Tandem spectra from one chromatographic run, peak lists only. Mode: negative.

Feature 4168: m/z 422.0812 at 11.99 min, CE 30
61.987 <100>

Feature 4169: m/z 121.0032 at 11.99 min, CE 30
61.987 <53> / 65.997 <60> / 66.033 <6> / 70.028 <3> / 93.033 <7> / 94.029 <100> / 113.011 <3> / 121.004 <28>

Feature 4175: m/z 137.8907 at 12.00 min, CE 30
65.997 <6> / 93.033 <45> / 93.044 <6> / 94.029 <10> / 94.036 <5> / 99.925 <10> / 109.003 <34> / 110.006 <4> / 110.023 <2> / 137.891 <100>

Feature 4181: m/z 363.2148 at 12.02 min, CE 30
61.987 <100> / 226.987 <5>

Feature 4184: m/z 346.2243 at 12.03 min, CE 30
61.987 <5> / 64.882 <4> / 158.035 <5> / 166.984 <5> / 214.913 <10> / 251.932 <5> / 270.209 <100> / 271.212 <9>

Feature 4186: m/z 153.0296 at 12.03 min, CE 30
66.033 <3> / 82.028 <5> / 98.023 <5> / 108.044 <16> / 109.028 <51> / 110.023 <3> / 120.896 <100> / 121.896 <5> / 123.044 <13> / 124.039 <10> / 125.045 <4> / 126.019 <38> / 137.995 <3> / 153.030 <18>

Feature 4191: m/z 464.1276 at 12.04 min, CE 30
61.987 <100>

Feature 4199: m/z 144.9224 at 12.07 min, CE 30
57.033 <5> / 74.023 <5> / 83.049 <8> / 99.080 <4> / 99.924 <39> / 100.075 <4> / 100.924 <11> / 100.931 <3> / 101.060 <11> / 101.923 <21> / 115.919 <100> / 116.919 <7> / 116.927 <4> / 127.039 <6>

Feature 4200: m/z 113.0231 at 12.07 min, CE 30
68.994 <100> / 69.033 <4> / 85.003 <9> / 85.028 <10> / 113.023 <5>

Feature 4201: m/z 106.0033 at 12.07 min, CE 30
59.012 <32> / 65.013 <17> / 72.992 <100> / 75.007 <61>

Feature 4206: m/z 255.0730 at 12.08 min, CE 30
60.037 <7> / 168.043 <9> / 181.072 <11> / 196.137 <8> / 200.182 <8> / 219.845 <100> / 244.265 <9>

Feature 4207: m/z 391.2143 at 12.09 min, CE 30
61.987 <34> / 61.997 <21> / 64.049 <20> / 81.917 <22> / 88.039 <100> / 115.919 <33> / 192.022 <24> / 379.829 <25>

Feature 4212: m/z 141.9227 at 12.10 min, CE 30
99.924 <100> / 100.925 <7> / 109.933 <14> / 141.923 <13>

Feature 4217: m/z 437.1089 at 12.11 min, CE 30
61.987 <100> / 63.926 <12> / 66.058 <15> / 78.957 <16> / 152.994 <18> / 222.247 <15> / 269.035 <81> / 413.030 <17>

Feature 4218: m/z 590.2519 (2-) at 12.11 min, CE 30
85.028 <41> / 95.012 <12> / 99.007 <15> / 101.023 <26> / 113.023 <84> / 127.039 <5> / 161.045 <5> / 187.148 <12> / 231.138 <5> / 305.250 <32> / 471.218 <34> / 471.716 <12> / 480.221 <15> / 493.212 <14> / 493.711 <5> / 581.246 <100> / 581.747 <49> / 582.251 <16> / 781.386 <64> / 782.387 <26> / 799.393 <20> / 800.399 <4> / 931.348 <11> / 943.442 <32> / 944.443 <19> / 961.451 <44> / 962.449 <24> / 987.429 <7>

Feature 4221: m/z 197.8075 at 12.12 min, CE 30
61.987 <5> / 72.008 <28> / 89.023 <4> / 125.016 <19> / 130.991 <4> / 134.865 <7> / 137.016 <13> / 151.060 <24> / 152.064 <3> / 160.841 <34> / 162.056 <7> / 162.838 <88> / 178.893 <6> / 181.006 <68> / 197.808 <100>

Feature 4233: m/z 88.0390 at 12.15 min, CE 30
59.012 <8> / 71.012 <5> / 88.039 <100>

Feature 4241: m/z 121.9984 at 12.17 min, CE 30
61.987 <15> / 65.997 <17> / 66.033 <4> / 94.028 <100> / 95.012 <26> / 121.999 <10>

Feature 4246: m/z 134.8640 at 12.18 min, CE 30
92.024 <100> / 99.924 <40> / 134.866 <51>

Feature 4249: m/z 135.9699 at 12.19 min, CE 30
65.013 <2> / 65.997 <2> / 80.964 <8> / 92.024 <35> / 92.049 <6> / 93.033 <48> / 99.924 <16> / 100.925 <2> / 105.959 <2> / 108.044 <6> / 109.003 <30> / 135.970 <100>

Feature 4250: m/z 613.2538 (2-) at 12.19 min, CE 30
85.028 <22> / 92.674 <22> / 95.012 <8> / 99.007 <7> / 101.023 <12> / 113.023 <66> / 116.927 <8> / 127.039 <7> / 244.632 <6> / 327.233 <10> / 429.510 <6> / 471.217 <38> / 471.724 <7> / 480.222 <8> / 493.212 <20> / 581.247 <100> / 581.744 <46> / 582.245 <9> / 590.750 <8> / 781.388 <38> / 782.389 <9> / 931.360 <8> / 943.432 <22> / 944.445 <8> / 961.457 <35> / 962.450 <12> / 1181.506 <39> / 1182.513 <21>

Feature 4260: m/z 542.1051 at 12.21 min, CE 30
61.987 <100> / 255.233 <26> / 256.237 <29>

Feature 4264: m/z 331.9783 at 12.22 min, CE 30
63.985 <3> / 65.997 <4> / 102.096 <3> / 154.947 <52> / 172.957 <5> / 306.234 <4> / 331.979 <100>

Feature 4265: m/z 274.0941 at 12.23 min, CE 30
83.085 <4> / 89.023 <100> / 100.039 <5> / 115.919 <6> / 116.927 <30> / 117.927 <6> / 177.902 <6> / 179.012 <5> / 202.072 <6> / 274.094 <75>

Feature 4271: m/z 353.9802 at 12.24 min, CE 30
61.986 <3> / 76.065 <1> / 87.999 <21> / 88.039 <2> / 137.996 <3> / 297.802 <2> / 307.928 <1> / 353.980 <100>

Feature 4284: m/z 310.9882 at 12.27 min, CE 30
134.046 <31> / 140.859 <4> / 164.101 <4> / 220.099 <5> / 227.774 <4> / 237.992 <100> / 238.015 <8> / 244.996 <10> / 257.059 <4> / 293.213 <17> / 310.989 <52>

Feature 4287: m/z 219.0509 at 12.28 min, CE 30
71.094 <12> / 88.039 <100> / 95.118 <12> / 107.868 <13> / 112.984 <21> / 115.919 <12> / 121.888 <12> / 146.081 <58> / 172.957 <52> / 175.112 <28> / 183.199 <14> / 191.107 <26> / 201.092 <13>

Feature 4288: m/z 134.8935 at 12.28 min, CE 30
92.024 <4> / 99.924 <2> / 134.894 <100>

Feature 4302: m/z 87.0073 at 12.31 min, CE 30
59.012 <5> / 59.984 <3> / 63.993 <2> / 87.007 <100>

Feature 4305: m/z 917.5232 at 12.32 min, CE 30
116.927 <8> / 234.100 <7> / 283.243 <8> / 284.126 <25> / 327.170 <10> / 345.178 <11> / 384.192 <30> / 441.212 <12> / 466.201 <8> / 471.224 <15> / 511.328 <14> / 535.830 <8> / 639.414 <8> / 708.442 <7> / 753.447 <49> / 765.456 <26> / 783.467 <100> / 784.473 <8> / 795.469 <50> / 813.478 <89> / 814.478 <15> / 825.479 <12> / 827.493 <29> / 839.492 <24> / 843.480 <52> / 857.498 <58> / 873.504 <10> / 887.519 <30>

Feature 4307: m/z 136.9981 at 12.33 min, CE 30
65.997 <9> / 93.033 <100> / 93.044 <14> / 94.028 <11> / 99.924 <14> / 109.003 <85>

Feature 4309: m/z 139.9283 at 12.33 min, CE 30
68.012 <6> / 96.044 <10> / 97.930 <100> / 98.023 <13> / 99.925 <12> / 107.938 <7> / 139.928 <11>

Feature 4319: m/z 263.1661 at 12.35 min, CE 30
68.090 <1> / 152.046 <2> / 219.174 <11> / 245.121 <2> / 263.166 <100>

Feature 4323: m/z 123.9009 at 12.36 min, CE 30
66.033 <15> / 68.997 <5> / 80.049 <8> / 82.028 <6> / 94.029 <100> / 95.013 <16> / 96.044 <20> / 123.901 <84>

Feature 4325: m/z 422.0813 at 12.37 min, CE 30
61.987 <100>

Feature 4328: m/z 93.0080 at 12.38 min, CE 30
65.013 <32> / 65.997 <14> / 93.008 <100>

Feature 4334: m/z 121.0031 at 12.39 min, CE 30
61.987 <48> / 65.997 <74> / 66.034 <4> / 93.033 <3> / 94.028 <100> / 121.003 <28>

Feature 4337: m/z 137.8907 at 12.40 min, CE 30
65.997 <6> / 93.033 <36> / 94.028 <7> / 94.037 <6> / 99.924 <9> / 109.003 <33> / 137.891 <100>

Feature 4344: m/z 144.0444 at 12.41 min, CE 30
74.023 <4> / 99.924 <38> / 100.039 <3> / 100.076 <7> / 100.924 <15> / 100.932 <4> / 101.059 <5> / 101.923 <30> / 101.929 <4> / 102.055 <4> / 115.919 <100> / 116.927 <4> / 144.045 <64>

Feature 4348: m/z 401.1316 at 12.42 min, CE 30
251.024 <9> / 269.035 <100> / 270.036 <9> / 287.045 <3>

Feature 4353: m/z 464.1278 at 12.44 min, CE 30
61.987 <100>

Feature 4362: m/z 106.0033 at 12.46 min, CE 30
59.012 <29> / 72.992 <100> / 75.007 <70>

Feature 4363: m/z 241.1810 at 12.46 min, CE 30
59.012 <100> / 99.924 <3> / 151.051 <3> / 196.142 <6> / 241.181 <36>

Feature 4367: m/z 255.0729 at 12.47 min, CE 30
86.880 <8> / 89.085 <8> / 96.113 <8> / 126.055 <8> / 213.960 <10> / 219.845 <100>

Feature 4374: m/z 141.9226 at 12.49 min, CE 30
99.924 <100> / 100.925 <7> / 109.933 <10> / 141.923 <13>

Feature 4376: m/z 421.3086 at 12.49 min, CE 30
58.028 <2> / 61.987 <53> / 112.076 <7> / 180.139 <2> / 196.170 <4> / 197.165 <9> / 241.156 <3> / 264.234 <2> / 281.261 <10> / 325.250 <3> / 377.319 <15> / 421.309 <100>

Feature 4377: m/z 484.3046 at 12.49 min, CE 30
61.987 <100> / 82.953 <11> / 377.318 <4> / 421.309 <63> / 422.315 <4>

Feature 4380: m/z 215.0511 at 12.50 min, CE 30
57.033 <1> / 59.012 <2> / 95.894 <1> / 116.927 <2> / 144.008 <2> / 177.902 <1> / 197.812 <1> / 215.051 <100>

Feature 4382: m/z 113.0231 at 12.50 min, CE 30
57.033 <3> / 68.994 <100> / 69.033 <4> / 85.003 <10> / 85.028 <8> / 113.023 <8>

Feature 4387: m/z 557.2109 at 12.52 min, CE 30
61.987 <9> / 134.894 <100> / 135.895 <4> / 283.266 <4>

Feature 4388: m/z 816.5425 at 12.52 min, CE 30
168.042 <6> / 255.234 <44> / 256.237 <5> / 279.234 <3> / 293.213 <100> / 294.216 <7> / 307.230 <8> / 480.309 <5>

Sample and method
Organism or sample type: Mus musculus
Instrument: Thermo Q Exactive Orbitrap
Study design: Mice underwent unilateral renal ischemia-reperfusion (UIR) or sham surgery, then received FG4592 or vehicle daily for 18 days. Kidney metabolomes at day 21 were compared to study the AKI to CKD transition and the effect of FG4592.
Time: day 21 after surgery
Material: kidney
Strain: C57BL/6
Method: negative mode
Treatment: sham surgery
Title: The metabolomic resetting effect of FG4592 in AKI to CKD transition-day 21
